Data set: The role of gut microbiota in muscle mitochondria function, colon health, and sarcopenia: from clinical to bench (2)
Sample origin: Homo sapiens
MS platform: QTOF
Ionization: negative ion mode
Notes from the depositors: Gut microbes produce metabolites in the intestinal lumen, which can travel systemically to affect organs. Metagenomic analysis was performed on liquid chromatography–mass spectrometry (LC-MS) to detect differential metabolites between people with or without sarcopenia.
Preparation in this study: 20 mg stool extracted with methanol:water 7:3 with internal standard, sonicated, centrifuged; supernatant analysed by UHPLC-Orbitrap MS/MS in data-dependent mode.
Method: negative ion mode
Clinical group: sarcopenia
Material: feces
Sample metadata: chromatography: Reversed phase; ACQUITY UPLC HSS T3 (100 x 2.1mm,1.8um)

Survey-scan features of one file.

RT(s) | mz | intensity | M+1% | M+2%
194 | 254.104 | 4.0e2 | - | -
194 | 236.056 | 6.2e2 | - | -
194 | 281.106 | 3.3e2 | - | -
195 | 231.069 | 1.2e3 | - | -
195 | 321.148 | 6.5e2 | - | -
195 | 179.035 | 4.6e2 | - | -
195 | 193.816 | 4.1e2 | - | -
195 | 256.822 | 3.2e2 | - | -
195 | 406.012 | 7.9e2 | - | -
195 | 348.166 | 3.2e2 | - | -
196 | 403.038 | 6.1e2 | - | -
196 | 167.038 | 4.0e2 | - | -
196 | 357.214 | 3.8e2 | - | -
196 | 633.127 | 3.5e2 | - | -
196 | 97.960 | 3.5e2 | - | -
196 | 241.108 | 6.5e2 | - | -
196 | 425.018 | 5.3e2 | - | -
196 | 440.984 | 3.6e2 | - | -
197 | 319.082 | 9.4e2 | - | -
197 | 201.802 | 9.0e2 | - | -
197 | 203.092 | 4.1e2 | - | -
197 | 243.080 | 7.8e2 | - | -
197 | 307.121 | 7.3e2 | - | -
197 | 215.093 | 4.1e2 | - | -
197 | 1036.991 | 3.0e2 | - | -
198 | 291.989 | 3.2e2 | - | -
198 | 217.108 | 1.2e3 | - | -
198 | 349.093 | 6.9e2 | - | -
198 | 330.203 | 4.9e2 | - | -
199 | 243.897 | 5.0e2 | - | -
199 | 232.975 | 2.8e2 | - | -
199 | 186.883 | 2.7e2 | - | -
199 | 300.192 | 3.6e2 | - | -
200 | 478.123 | 5.9e2 | - | -
200 | 349.942 | 4.2e2 | - | -
200 | 371.900 | 1.1e3 | - | -
200 | 252.051 | 9.8e2 | - | -
200 | 260.115 | 8.7e2 | - | -
200 | 418.131 | 7.0e2 | - | -
200 | 123.045 | 4.7e2 | - | -
200 | 393.948 | 4.7e2 | - | -
200 | 394.926 | 4.1e2 | - | -
200 | 137.025 | 3.5e2 | - | -
201 | 159.066 | 1.3e3 | - | -
201 | 163.076 | 8.4e2 | - | -
201 | 227.129 | 6.2e2 | - | -
201 | 108.046 | 5.5e2 | - | -
201 | 243.043 | 5.3e2 | - | -
201 | 165.019 | 3.2e2 | - | -
201 | 222.080 | 9.0e2 | - | -
201 | 329.067 | 6.9e2 | - | -
201 | 151.040 | 3.9e2 | - | -
201 | 482.128 | 3.0e2 | - | -
202 | 313.878 | 1.3e3 | - | -
202 | 311.881 | 1.2e3 | - | -
202 | 419.134 | 1.1e3 | 27 | -
202 | 121.029 | 8.8e2 | - | -
202 | 139.041 | 8.1e2 | - | -
202 | 93.035 | 5.2e2 | - | -
202 | 315.876 | 4.0e2 | - | -
202 | 152.036 | 3.8e2 | - | -
202 | 129.056 | 3.1e2 | - | -
202 | 321.062 | 8.3e2 | - | -
202 | 277.072 | 5.7e2 | - | -
202 | 345.108 | 5.4e2 | - | -
202 | 357.214 | 4.8e2 | - | -
202 | 317.138 | 4.6e2 | - | -
203 | 143.071 | 1.2e3 | - | -
203 | 221.046 | 1.2e3 | - | -
203 | 277.156 | 4.1e2 | - | -
203 | 203.886 | 3.8e2 | - | -
203 | 119.948 | 3.5e2 | - | -
203 | 514.892 | 3.2e2 | - | -
204 | 362.145 | 6.9e2 | - | -
204 | 133.067 | 6.8e2 | - | -
204 | 184.883 | 3.6e2 | - | -
204 | 487.138 | 3.2e2 | - | -
205 | 203.129 | 4.5e2 | - | -
205 | 269.913 | 4.0e2 | - | -
205 | 372.213 | 9.6e2 | - | -
206 | 363.942 | 3.0e2 | - | -
206 | 97.960 | 2.7e2 | - | -
206 | 437.144 | 4.9e2 | - | -
207 | 127.077 | 9.9e2 | - | -
207 | 131.071 | 8.5e2 | - | -
207 | 255.124 | 5.3e2 | - | -
207 | 616.232 | 4.2e2 | - | -
207 | 394.113 | 3.7e2 | - | -
207 | 256.821 | 2.9e2 | - | -
208 | 287.186 | 7.7e2 | - | -
208 | 173.081 | 3.8e2 | - | -
208 | 101.025 | 4.4e2 | - | -
208 | 333.946 | 4.3e2 | - | -
208 | 185.082 | 3.2e2 | - | -
208 | 186.037 | 3.1e2 | - | -
208 | 369.923 | 3.0e2 | - | -
208 | 369.887 | 2.6e2 | - | -
209 | 255.066 | 4.4e2 | - | -
209 | 257.138 | 2.8e2 | - | -
209 | 599.291 | 6.9e2 | - | -
